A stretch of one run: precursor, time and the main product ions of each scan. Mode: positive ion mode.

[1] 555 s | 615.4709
{"mz": [151.0720, 169.0460, 169.0836, 177.0919, 178.0921, 179.0338, 193.1378, 195.0631, 195.0835, 197.0930, 221.0774, 223.0635, 241.0733, 309.2043],
 "RelativeIntensity": [38, 29, 21, 100, 29, 32, 35, 55, 35, 29, 28, 64, 67, 41]}

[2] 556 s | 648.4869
{"mz": [190.1223, 245.1214, 286.1496, 287.1409, 304.1373, 322.1553, 328.0779, 337.2555, 364.3506, 364.3829, 378.2238, 378.2568, 406.2072, 462.3242],
 "RelativeIntensity": [90, 42, 100, 46, 48, 54, 35, 30, 50, 59, 84, 52, 40, 34]}

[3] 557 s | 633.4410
{"mz": [211.0980, 241.0279, 318.1326, 409.1648, 409.1967, 441.3459, 461.7433, 521.3094, 521.3526, 522.2589, 523.3358, 631.4973, 631.5293, 633.4354],
 "RelativeIntensity": [19, 12, 12, 13, 15, 11, 13, 37, 27, 11, 11, 38, 29, 100]}

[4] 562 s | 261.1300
{"mz": [132.0527, 149.0701, 161.1320, 177.1079, 203.0599, 261.1304],
 "RelativeIntensity": [13, 9, 6, 12, 10, 100]}

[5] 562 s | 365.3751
{"mz": [95.0829, 123.1154, 144.0945, 181.1996, 183.1189, 217.9923, 243.0197, 245.2208, 284.2894, 285.3005, 365.3787],
 "RelativeIntensity": [16, 19, 11, 8, 9, 13, 8, 12, 19, 18, 100]}

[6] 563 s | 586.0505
{"mz": [121.1115, 151.0779, 167.0118, 185.1336, 246.0204, 246.9574, 259.1553, 287.9670, 310.9859, 464.3475, 476.0406, 494.0135, 558.0004, 583.2770],
 "RelativeIntensity": [16, 16, 17, 22, 23, 19, 15, 15, 21, 17, 17, 20, 100, 16]}

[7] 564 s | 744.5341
{"mz": [139.1183, 178.1237, 239.1651, 262.1525, 308.1664, 334.1894, 632.3859, 632.4368, 684.5173, 684.5494, 686.4849, 742.4152, 742.5204, 744.5268],
 "RelativeIntensity": [17, 16, 26, 23, 36, 21, 30, 18, 23, 21, 19, 18, 23, 100]}

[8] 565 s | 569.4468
{"mz": [157.1062, 167.1398, 213.0761, 219.1797, 231.1733, 251.1441, 306.2061, 307.2057, 310.3302, 363.2194, 363.2784, 364.2722, 513.3569, 569.4436],
 "RelativeIntensity": [39, 20, 27, 60, 25, 73, 31, 58, 25, 24, 100, 32, 20, 100]}

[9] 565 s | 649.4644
{"mz": [167.0744, 177.0564, 213.0767, 250.1485, 305.1646, 364.3660, 365.1996, 477.3266, 535.3212, 537.3365, 589.4421, 590.4363, 647.4533, 649.4551],
 "RelativeIntensity": [8, 10, 61, 7, 7, 12, 7, 15, 19, 13, 32, 7, 40, 100]}

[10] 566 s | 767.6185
{"mz": [184.0717, 210.0726, 216.1433, 244.1397, 251.0907, 262.1462, 290.1460, 294.1504, 306.1399, 308.1494, 309.1585, 366.3096, 394.2556, 423.3656],
 "RelativeIntensity": [12, 13, 12, 18, 13, 22, 45, 15, 20, 100, 13, 11, 11, 17]}

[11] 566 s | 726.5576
{"mz": [182.0787, 217.1278, 244.1368, 250.1461, 308.1466, 309.1548, 312.1502, 340.2083, 382.1837, 424.2640, 480.3342, 554.3981, 666.5267, 678.4124],
 "RelativeIntensity": [24, 32, 31, 38, 100, 38, 25, 28, 36, 48, 23, 34, 49, 24]}

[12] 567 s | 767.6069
{"mz": [135.1139, 165.0443, 181.0724, 244.1037, 263.1493, 288.1952, 290.1127, 307.1217, 308.1524, 308.2007, 309.1363, 309.1592, 422.2636, 767.6139],
 "RelativeIntensity": [24, 14, 15, 14, 16, 21, 18, 14, 100, 22, 16, 20, 14, 23]}

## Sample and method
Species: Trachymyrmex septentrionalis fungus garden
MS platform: maXis
Study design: Fungus gardens of the ant Trachymyrmex septentrionalis were extracted and profiled by LC-MS/MS for metabolomics. Samples are numbered fungus garden extracts with no explicit treatment groups, alongside methanol blanks and standard mixes.
Sample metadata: extract: DCM:MeOH 2:1; method: C18 UHPLC, maXis Q-TOF ESI; material: fungus garden
Data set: 20180213 NSF FGA metadata MassIVE
